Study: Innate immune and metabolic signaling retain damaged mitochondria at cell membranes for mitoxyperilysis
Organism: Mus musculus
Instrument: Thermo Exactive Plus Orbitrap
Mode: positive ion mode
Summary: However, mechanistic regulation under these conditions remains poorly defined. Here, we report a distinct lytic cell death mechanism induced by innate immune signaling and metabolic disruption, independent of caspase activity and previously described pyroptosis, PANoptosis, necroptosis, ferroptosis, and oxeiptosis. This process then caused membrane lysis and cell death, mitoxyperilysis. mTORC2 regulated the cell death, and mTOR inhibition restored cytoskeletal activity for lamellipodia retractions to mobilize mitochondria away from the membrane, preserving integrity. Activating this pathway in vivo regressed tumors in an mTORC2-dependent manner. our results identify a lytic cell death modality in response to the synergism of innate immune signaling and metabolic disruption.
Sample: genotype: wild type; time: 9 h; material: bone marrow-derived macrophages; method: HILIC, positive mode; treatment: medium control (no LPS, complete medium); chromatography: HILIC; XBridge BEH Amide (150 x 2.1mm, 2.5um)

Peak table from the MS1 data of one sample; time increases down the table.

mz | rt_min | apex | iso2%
175.9851 | 22.16 | 2.4e6 | 39
140.0018 | 22.16 | 2.1e6 | -
98.9753 | 22.16 | 1.2e6 | -
158.0124 | 22.16 | 9.2e5 | -
102.0549 | 22.16 | 8.6e5 | -
87.0916 | 22.16 | 8.4e5 | -
357.2486 | 22.16 | 6.8e5 | -
139.9878 | 22.16 | 6.3e5 | -
99.5121 | 22.16 | 5.3e5 | -
469.2019 | 22.16 | 5.0e5 | -
181.0282 | 22.16 | 4.9e5 | -
491.1840 | 22.16 | 4.6e5 | -
101.0709 | 22.16 | 4.1e5 | -
116.9718 | 22.16 | 3.8e5 | -
280.9535 | 22.16 | 2.9e5 | -
161.9677 | 22.16 | 2.8e5 | -
180.9782 | 22.16 | 2.8e5 | -
81.0447 | 22.16 | 2.7e5 | -
165.0507 | 22.16 | 2.6e5 | -
202.9939 | 22.16 | 2.5e5 | -
142.0348 | 22.16 | 2.3e5 | -
175.0011 | 22.16 | 2.0e5 | -
531.2880 | 22.24 | 3.1e5 | -
164.9298 | 22.24 | 2.7e5 | -
128.9534 | 22.24 | 2.1e5 | -
111.0916 | 22.28 | 1.5e6 | -
369.2485 | 22.28 | 9.4e5 | -
72.0808 | 22.28 | 9.1e5 | -
183.1102 | 22.28 | 4.6e5 | -
170.1286 | 22.28 | 3.1e5 | -
118.0861 | 22.32 | 2.2e6 | -
189.1344 | 22.32 | 1.7e6 | -
410.5677 | 22.32 | 2.6e5 | -
263.1342 | 22.32 | 1.9e5 | -
175.1435 | 22.36 | 9.0e5 | -
148.1160 | 22.40 | 2.2e6 | -
70.0651 | 22.40 | 2.0e6 | -
116.0705 | 22.40 | 1.3e6 | -
99.0916 | 22.40 | 1.1e6 | -
157.1082 | 22.40 | 3.7e5 | -
263.0529 | 22.40 | 2.7e5 | -
129.1133 | 22.40 | 2.6e5 | -
175.1791 | 22.40 | 2.1e5 | -
197.1007 | 22.44 | 2.3e6 | -
158.0923 | 22.44 | 2.2e6 | -
176.1159 | 22.44 | 2.2e6 | -
102.0913 | 22.44 | 1.4e6 | -
191.0764 | 22.44 | 1.3e6 | -
112.0868 | 22.44 | 1.3e6 | -
133.0970 | 22.44 | 7.2e5 | -
349.2295 | 22.44 | 5.9e5 | -
128.0705 | 22.44 | 3.4e5 | -
219.0824 | 22.44 | 3.3e5 | -
179.0900 | 22.44 | 3.1e5 | -
146.0923 | 22.44 | 3.0e5 | -
258.1921 | 22.44 | 2.6e5 | -
145.1083 | 22.44 | 2.6e5 | -
371.2114 | 22.44 | 2.3e5 | -
289.0528 | 22.44 | 1.9e5 | -
367.1812 | 22.48 | 5.0e5 | -
115.0865 | 22.48 | 2.0e5 | -
163.0776 | 22.48 | 1.9e5 | -
100.0756 | 22.48 | 1.9e5 | -
317.0587 | 22.48 | 1.8e5 | -
148.1079 | 22.52 | 2.8e5 | -
271.2626 | 22.56 | 2.5e6 | -
98.0712 | 22.56 | 1.4e6 | -
297.2780 | 22.56 | 9.4e5 | -
309.1646 | 22.64 | 5.2e5 | -
476.2765 | 22.64 | 3.0e5 | -
85.0395 | 22.76 | 7.9e5 | -
128.1181 | 22.76 | 5.1e5 | -
123.0791 | 22.76 | 4.8e5 | -
99.0552 | 22.76 | 3.9e5 | -
149.0820 | 22.76 | 3.3e5 | -
67.0291 | 22.76 | 2.3e5 | -
84.0555 | 22.76 | 2.0e5 | -
113.0708 | 22.76 | 1.9e5 | -
347.1414 | 22.80 | 2.4e6 | -
262.1278 | 22.80 | 4.2e5 | -
163.1080 | 22.80 | 3.4e5 | -
369.1232 | 22.80 | 1.9e5 | -
179.0925 | 22.84 | 1.7e6 | -
100.0630 | 22.84 | 9.9e5 | -
140.0817 | 22.84 | 3.5e5 | -
137.0821 | 22.84 | 2.9e5 | -
197.1031 | 22.84 | 2.6e5 | -
163.1872 | 22.84 | 1.8e5 | -
509.1945 | 22.88 | 5.5e5 | -
298.1864 | 22.88 | 2.2e5 | -
206.1516 | 22.88 | 2.0e5 | -
487.7717 | 22.88 | 1.8e5 | -
125.0902 | 22.92 | 5.1e5 | -
146.1651 | 23.08 | 7.5e5 | -
142.9480 | 23.12 | 4.7e5 | -
104.9923 | 23.12 | 3.1e5 | -
111.0802 | 23.12 | 2.4e5 | -
100.0630 | 23.21 | 5.8e5 | -
85.0396 | 23.21 | 5.4e5 | -
179.0925 | 23.25 | 1.7e6 | -
167.0926 | 23.25 | 3.0e5 | -
108.0806 | 23.25 | 2.6e5 | -
196.1191 | 23.25 | 2.5e5 | -
125.0821 | 23.25 | 1.8e5 | -
149.0821 | 23.29 | 4.0e5 | -
67.0291 | 23.29 | 2.9e5 | -
136.0756 | 23.29 | 1.9e5 | -
111.0803 | 23.33 | 3.0e5 | -
104.9922 | 23.37 | 3.1e5 | -
191.1275 | 23.41 | 6.3e5 | -
163.0775 | 23.41 | 2.0e5 | -
197.0006 | 23.45 | 6.5e5 | -
142.0263 | 23.57 | 2.8e5 | -
395.7108 | 23.61 | 4.4e5 | -
126.1025 | 23.65 | 5.5e5 | -
164.9298 | 23.65 | 3.1e5 | -
119.0814 | 23.86 | 6.2e5 | -
83.0603 | 23.86 | 5.6e5 | -
163.1880 | 23.86 | 1.9e5 | -
87.0552 | 23.86 | 1.9e5 | -
113.1072 | 23.90 | 3.6e5 | -
115.1229 | 23.90 | 2.0e5 | -
87.0916 | 23.94 | 1.7e6 | -
101.0709 | 23.94 | 1.1e6 | -
103.0865 | 23.94 | 5.6e5 | -
128.9534 | 23.94 | 2.6e5 | -
117.0657 | 23.94 | 1.9e5 | -
89.0708 | 23.94 | 1.9e5 | -
87.0440 | 24.10 | 1.7e6 | -
157.0129 | 24.10 | 1.0e6 | -
139.0023 | 24.10 | 9.1e5 | -
109.1011 | 24.10 | 7.1e5 | -
111.1167 | 24.10 | 6.9e5 | -
95.0854 | 24.10 | 6.4e5 | -
73.0283 | 24.10 | 4.7e5 | -
81.0698 | 24.10 | 4.3e5 | -
85.1010 | 24.10 | 3.5e5 | -
71.0855 | 24.10 | 3.3e5 | -
97.1010 | 24.10 | 2.4e5 | -
73.0647 | 24.10 | 2.2e5 | -
153.9788 | 24.22 | 1.2e6 | -
132.9582 | 24.22 | 9.0e5 | -
177.9804 | 24.22 | 6.6e5 | -
172.9877 | 24.22 | 5.7e5 | -
214.9872 | 24.22 | 5.7e5 | -
232.9976 | 24.22 | 5.3e5 | -
210.9928 | 24.22 | 2.1e5 | -
153.9788 | 24.39 | 2.3e6 | -
175.9850 | 24.39 | 2.1e6 | -
132.9581 | 24.39 | 1.7e6 | -
154.9772 | 24.39 | 1.5e6 | -
529.8892 | 24.39 | 1.2e6 | -
191.9951 | 24.39 | 1.0e6 | -
547.9001 | 24.39 | 1.0e6 | -
114.9474 | 24.39 | 9.3e5 | -
171.9893 | 24.39 | 9.0e5 | -
131.9741 | 24.39 | 8.0e5 | -
156.9747 | 24.39 | 7.9e5 | -
214.9872 | 24.39 | 7.2e5 | -
232.9976 | 24.39 | 7.1e5 | -
111.9843 | 24.39 | 6.7e5 | -
191.9713 | 24.39 | 5.8e5 | -
190.9873 | 24.39 | 5.5e5 | -
133.9745 | 24.39 | 5.3e5 | -
175.0010 | 24.39 | 5.2e5 | -
172.9769 | 24.39 | 3.4e5 | -
99.5121 | 24.39 | 2.8e5 | -
193.9956 | 24.39 | 2.4e5 | -
176.9965 | 24.39 | 2.1e5 | -
135.9700 | 24.39 | 2.1e5 | -
210.9927 | 24.39 | 2.0e5 | -
217.0113 | 24.39 | 1.8e5 | -
141.0909 | 24.75 | 5.3e5 | -
155.1065 | 24.75 | 4.9e5 | -
84.0443 | 24.75 | 3.6e5 | -
159.1014 | 24.75 | 2.2e5 | -
155.0701 | 24.75 | 1.9e5 | -
75.0552 | 24.83 | 6.1e5 | -
161.0240 | 24.83 | 3.1e5 | -
88.1120 | 24.87 | 4.3e5 | -
102.0549 | 24.91 | 1.8e6 | -
86.0599 | 24.91 | 3.1e5 | -
117.1021 | 24.91 | 1.9e5 | -
127.1116 | 25.12 | 2.8e5 | -
157.0858 | 25.12 | 2.8e5 | -
187.1326 | 25.16 | 5.5e5 | -
171.1014 | 25.16 | 2.9e5 | -
127.0753 | 25.20 | 4.0e5 | -
169.0857 | 25.20 | 3.5e5 | -
163.1875 | 25.24 | 1.9e5 | -
185.1534 | 25.40 | 2.1e5 | -
169.1220 | 25.40 | 1.9e5 | -
145.0970 | 25.44 | 4.9e5 | -
173.1171 | 25.44 | 3.0e5 | -
157.1222 | 25.48 | 2.5e5 | -
133.0607 | 25.61 | 2.3e5 | -
118.0497 | 25.61 | 2.1e5 | -
131.1178 | 25.69 | 4.8e5 | -
163.0778 | 25.69 | 1.8e5 | -
344.1416 | 25.89 | 3.5e5 | -
263.1456 | 25.89 | 2.2e5 | -
686.2831 | 25.93 | 3.5e5 | -
685.2794 | 26.05 | 1.4e6 | -
344.1465 | 26.21 | 4.1e5 | -
176.0915 | 26.21 | 2.9e5 | -
163.0777 | 26.33 | 1.9e5 | -
161.0240 | 26.50 | 3.3e5 | -
87.0916 | 26.58 | 1.3e6 | -
208.9905 | 26.78 | 3.3e5 | -
89.1072 | 27.35 | 3.3e5 | -
72.0808 | 27.47 | 1.3e6 | -
171.1013 | 27.47 | 2.4e5 | -
163.1873 | 27.55 | 1.9e5 | -
162.0430 | 27.63 | 7.3e5 | -
202.0726 | 27.71 | 2.1e5 | -
261.0299 | 27.75 | 2.6e5 | -
245.1228 | 27.79 | 8.9e5 | -
202.0558 | 27.79 | 8.9e5 | -
266.0353 | 27.79 | 5.0e5 | 27
71.0291 | 27.79 | 3.9e5 | -
143.0189 | 27.83 | 1.9e6 | -
201.0718 | 27.83 | 1.7e6 | -
101.0083 | 27.83 | 1.6e6 | 17
119.0189 | 27.83 | 1.2e6 | -
82.5370 | 27.83 | 5.4e5 | -
179.0399 | 27.83 | 3.7e5 | -
243.0194 | 27.83 | 3.6e5 | -
302.0562 | 27.83 | 3.6e5 | 32
125.0251 | 27.87 | 1.5e6 | -
284.0458 | 27.87 | 8.7e5 | 27
163.0270 | 27.87 | 3.8e5 | -
166.0515 | 27.87 | 3.1e5 | -
203.0399 | 27.87 | 2.3e5 | -
82.9976 | 27.91 | 5.9e5 | 16
225.0090 | 27.91 | 2.2e5 | -
143.0380 | 27.95 | 7.3e5 | -
145.0164 | 27.95 | 2.6e5 | -
144.0197 | 28.03 | 2.7e5 | -
162.0303 | 28.11 | 3.3e5 | -
165.0507 | 28.15 | 2.4e6 | 16
183.0613 | 28.15 | 1.1e6 | -
185.0461 | 28.23 | 5.5e5 | -
242.0355 | 28.27 | 2.2e5 | -
203.0694 | 28.27 | 2.2e5 | -
161.0488 | 28.31 | 2.4e5 | -
82.0137 | 28.35 | 2.2e5 | -
263.1456 | 29.04 | 7.6e5 | -
240.9865 | 29.77 | 2.6e5 | -
163.1879 | 29.81 | 1.9e5 | -
258.9969 | 29.89 | 2.3e5 | -
177.0069 | 30.65 | 5.4e5 | -
158.9964 | 30.73 | 1.2e6 | -
256.9639 | 30.73 | 2.7e5 | -
261.1003 | 30.77 | 3.5e5 | -
185.1170 | 30.81 | 1.9e5 | -
116.9858 | 30.86 | 8.4e5 | -
159.0157 | 31.10 | 1.9e5 | -
217.0492 | 31.14 | 3.2e5 | -
200.0228 | 31.22 | 5.7e5 | -
163.0776 | 31.26 | 1.8e5 | -
176.0228 | 31.30 | 6.8e5 | -
180.9782 | 31.66 | 2.1e5 | -
177.1273 | 31.79 | 1.9e5 | -
188.1755 | 32.60 | 2.6e5 | -
163.0773 | 33.37 | 1.8e5 | -
179.1064 | 33.53 | 3.0e5 | -
163.1873 | 33.53 | 1.9e5 | -
163.1882 | 34.83 | 1.9e5 | -
143.1066 | 34.87 | 3.4e5 | -
163.0775 | 35.36 | 1.9e5 | -
125.0596 | 35.64 | 2.7e5 | -
163.1874 | 35.76 | 2.0e5 | -
273.2206 | 35.88 | 2.6e5 | -
312.2888 | 36.29 | 6.4e5 | -
171.1014 | 36.82 | 2.6e5 | -
85.0647 | 36.90 | 2.9e5 | -
315.3077 | 36.94 | 8.1e5 | -
241.1945 | 36.98 | 2.3e5 | -
295.2623 | 37.14 | 3.0e5 | -
231.1738 | 37.18 | 3.0e5 | -
109.0647 | 37.22 | 2.1e5 | -
298.2812 | 37.67 | 6.5e5 | -
163.1872 | 38.07 | 1.9e5 | -
133.0607 | 38.20 | 2.4e5 | -
139.1117 | 38.40 | 3.1e5 | -
286.2732 | 38.44 | 6.0e5 | -
163.0775 | 38.44 | 1.9e5 | -
151.0236 | 38.56 | 2.2e5 | -
99.0440 | 38.60 | 4.7e5 | -
223.1113 | 38.89 | 2.6e5 | -
288.2889 | 39.17 | 1.8e6 | -
62.0488 | 39.21 | 2.7e5 | -
143.0702 | 39.45 | 2.2e5 | -
129.1385 | 39.45 | 2.0e5 | -
208.1904 | 39.74 | 9.4e5 | -
139.0753 | 39.86 | 3.5e5 | -
183.1014 | 39.86 | 2.1e5 | -
129.0909 | 39.94 | 2.9e5 | -
209.0958 | 39.98 | 2.2e5 | -
270.2501 | 39.98 | 2.0e5 | -
146.1651 | 40.10 | 8.7e5 | -
101.0597 | 40.10 | 4.4e5 | -
289.2922 | 40.27 | 3.1e5 | -
104.0705 | 40.27 | 2.7e5 | -
237.2207 | 40.27 | 2.2e5 | -
208.9905 | 40.35 | 3.5e5 | -
113.0596 | 40.55 | 4.9e5 | -
163.0777 | 40.75 | 1.8e5 | -
61.0416 | 40.87 | 3.0e5 | -
161.0240 | 41.00 | 5.3e5 | -
163.1871 | 41.00 | 1.8e5 | -
227.1790 | 41.36 | 2.3e5 | -
119.0855 | 41.44 | 7.9e5 | -
168.9981 | 41.48 | 7.6e5 | -
61.0479 | 41.60 | 1.7e6 | -
96.9951 | 41.60 | 2.7e5 | -
137.1324 | 41.64 | 1.8e5 | -
269.2468 | 41.68 | 1.1e6 | -
125.0960 | 41.68 | 4.0e5 | -
265.2519 | 41.68 | 3.4e5 | -
153.0909 | 41.68 | 3.1e5 | -
153.1273 | 41.68 | 2.4e5 | -
123.0803 | 41.73 | 4.6e5 | -
69.0699 | 41.73 | 2.4e5 | -
87.0916 | 41.77 | 1.8e6 | -
74.0600 | 41.81 | 2.2e6 | -
165.0544 | 41.81 | 1.6e6 | -
161.0961 | 41.81 | 1.4e6 | -
123.0440 | 41.81 | 6.0e5 | -
203.1065 | 41.81 | 5.1e5 | -
137.0596 | 41.81 | 4.4e5 | -
239.1273 | 41.81 | 2.3e5 | -
61.0286 | 41.85 | 4.0e5 | -
97.0647 | 41.85 | 3.9e5 | -
83.0603 | 41.89 | 1.5e6 | -
126.1025 | 41.89 | 9.3e5 | -
75.0553 | 41.89 | 7.8e5 | -
128.1182 | 41.89 | 5.7e5 | -
76.0392 | 41.89 | 5.2e5 | -
114.0661 | 41.89 | 2.4e5 | -
117.0657 | 41.89 | 2.4e5 | -
142.0975 | 41.89 | 2.3e5 | -
101.0709 | 41.93 | 1.8e6 | -
119.0815 | 41.93 | 1.2e6 | -
189.0577 | 41.93 | 1.1e6 | -
165.0212 | 41.93 | 1.0e6 | -
103.0865 | 41.93 | 8.6e5 | -
89.0708 | 41.93 | 6.5e5 | -
147.0107 | 41.93 | 5.1e5 | -
87.0553 | 41.93 | 3.3e5 | -
191.0733 | 41.93 | 3.3e5 | -
194.1174 | 41.93 | 3.0e5 | -
271.2262 | 41.93 | 2.9e5 | -
279.2312 | 41.93 | 2.8e5 | -
297.2417 | 41.93 | 2.4e5 | -
422.1945 | 41.93 | 2.3e5 | -
253.2157 | 41.97 | 3.3e5 | -
281.2469 | 41.97 | 2.2e5 | -
255.2312 | 41.97 | 1.8e5 | -
123.0803 | 42.01 | 6.0e5 | -
100.1120 | 42.01 | 3.9e5 | -
137.0960 | 42.01 | 2.2e5 | -
217.1067 | 42.01 | 1.9e5 | -
115.0753 | 42.05 | 6.6e5 | -
140.0818 | 42.05 | 4.6e5 | -
298.2733 | 42.05 | 4.2e5 | -
135.1167 | 42.05 | 3.0e5 | -
123.1167 | 42.05 | 3.0e5 | -
191.1793 | 42.05 | 1.8e5 | -
149.1324 | 42.05 | 1.8e5 | -
123.0791 | 42.09 | 2.1e6 | -
85.0396 | 42.09 | 2.0e6 | -
399.2496 | 42.09 | 1.2e6 | -
81.0447 | 42.09 | 7.4e5 | -
99.0552 | 42.09 | 7.3e5 | -
171.1378 | 42.09 | 2.9e5 | -
121.1011 | 42.09 | 2.9e5 | -
195.1378 | 42.09 | 1.9e5 | -
199.1691 | 42.13 | 1.1e6 | -
276.1952 | 42.13 | 9.7e5 | -
149.0597 | 42.13 | 9.1e5 | -
163.0756 | 42.13 | 4.5e5 | -
228.1954 | 42.13 | 4.1e5 | -
336.3099 | 42.13 | 3.2e5 | -
304.2475 | 42.13 | 3.2e5 | -
330.2630 | 42.13 | 3.1e5 | -
142.1590 | 42.13 | 2.6e5 | -
291.2523 | 42.13 | 2.4e5 | -
181.1221 | 42.13 | 2.2e5 | -
350.3256 | 42.13 | 2.2e5 | -
308.2788 | 42.13 | 2.1e5 | -
151.0964 | 42.13 | 2.1e5 | -
247.2263 | 42.13 | 2.1e5 | -
394.3518 | 42.13 | 2.0e5 | -
209.1534 | 42.13 | 1.9e5 | -
149.0233 | 42.17 | 2.6e6 | -
279.1584 | 42.17 | 9.3e5 | -
290.2683 | 42.17 | 6.6e5 | -
208.1694 | 42.17 | 5.5e5 | -
158.1539 | 42.17 | 5.3e5 | -
